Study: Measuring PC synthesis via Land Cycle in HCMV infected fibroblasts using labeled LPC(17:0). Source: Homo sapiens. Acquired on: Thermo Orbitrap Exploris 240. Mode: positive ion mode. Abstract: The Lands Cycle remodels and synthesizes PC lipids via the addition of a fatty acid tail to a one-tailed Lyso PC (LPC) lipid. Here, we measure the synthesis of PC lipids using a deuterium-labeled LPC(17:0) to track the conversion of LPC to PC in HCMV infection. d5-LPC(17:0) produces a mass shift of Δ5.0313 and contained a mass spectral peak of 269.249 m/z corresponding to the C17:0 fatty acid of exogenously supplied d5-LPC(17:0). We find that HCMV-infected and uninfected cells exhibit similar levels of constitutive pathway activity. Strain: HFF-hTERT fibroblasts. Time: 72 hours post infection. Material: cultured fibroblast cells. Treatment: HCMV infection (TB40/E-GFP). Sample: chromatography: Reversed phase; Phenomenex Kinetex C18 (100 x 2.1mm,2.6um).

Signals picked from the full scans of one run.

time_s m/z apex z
408 741.5300 3.7e5 -
408 528.4105 2.0e5 -
408 808.5684 2.0e5 -
408 449.3599 1.9e5 -
408 251.1641 1.8e5 -
408 552.3740 1.5e5 -
408 760.5711 1.0e5 -
409 930.6048 5.2e5 1
409 935.5602 2.8e5 1
409 447.3466 2.4e5 -
409 733.5849 2.0e5 -
409 822.5414 1.8e5 -
409 274.2739 1.6e5 -
409 548.4671 1.4e5 -
409 544.4572 1.1e5 -
409 536.4000 7.7e5 1
409 573.4915 3.1e5 -
409 612.5193 3.0e5 -
409 798.5871 2.7e5 -
409 653.5495 2.7e5 -
409 489.2246 2.7e5 -
409 743.5861 2.3e5 1
409 861.5299 2.1e5 -
409 781.6104 1.9e5 -
409 795.6260 1.2e5 -
409 746.5685 9.7e4 -
409 923.5009 9.3e4 -
410 748.5717 6.5e5 -
410 787.5261 4.6e5 -
410 793.5685 4.4e5 -
410 776.5789 4.4e5 1
410 726.0582 3.5e5 -
410 783.5144 3.5e5 -
410 769.5644 3.0e5 -
410 502.3525 2.3e5 -
410 664.5269 2.1e5 -
410 641.5497 2.0e5 1
410 726.5046 1.9e5 -
410 798.6006 1.6e5 -
410 775.5293 1.6e5 -
410 748.5252 1.2e5 -
410 715.5095 1.1e5 -
411 784.5082 8.3e5 1
411 789.5420 6.8e5 -
411 399.1778 5.0e5 -
411 738.5052 3.9e5 1
411 724.4880 3.5e5 -
411 804.5517 2.9e5 -
411 923.5599 2.7e5 -
411 483.2715 2.6e5 -
411 855.5134 1.7e5 -
411 504.4046 1.3e5 -
411 746.4702 1.2e5 -
412 787.5431 2.3e5 -
412 278.2453 1.1e5 -
413 1249.8143 2.9e5 1
413 462.2656 1.2e5 -
413 802.5947 1.0e5 -
414 492.4772 7.3e5 1
414 441.2247 3.8e5 -
414 878.6544 3.7e5 -
414 651.5667 3.4e5 -
414 806.4907 2.7e5 -
414 510.4879 2.4e5 -
414 861.5452 2.2e5 -
414 856.5893 2.1e5 -
414 725.4912 1.5e5 -
414 810.6001 1.4e5 -
414 400.1813 1.3e5 -
414 579.5344 2.9e5 -
414 900.6376 2.6e5 -
414 811.5236 2.6e5 1
414 785.6047 2.3e5 -
414 998.2876 1.6e5 -
414 807.5109 1.6e5 -
414 812.5876 1.4e5 -
415 780.5738 7.3e5 -
415 785.5291 6.0e5 1
415 668.5820 5.9e5 1
415 1054.7235 4.3e5 1
415 1076.7061 3.1e5 -
415 810.5244 2.9e5 -
415 921.5422 2.7e5 -
415 714.5056 2.3e5 -
415 899.6359 2.2e5 -
415 593.5413 2.1e5 -
415 568.3630 1.9e5 -
415 790.5603 1.4e5 1
415 622.5813 1.4e5 -
415 859.5997 1.3e5 -
415 572.4365 1.1e5 -
415 788.5230 8.1e4 -
416 607.4331 8.4e5 1
416 877.5783 7.4e5 1
416 613.5142 4.3e5 1
416 569.4771 3.1e5 1
416 790.5442 2.9e5 -
416 763.5465 2.3e5 -
416 770.5590 1.8e5 -
416 832.5064 1.7e5 -
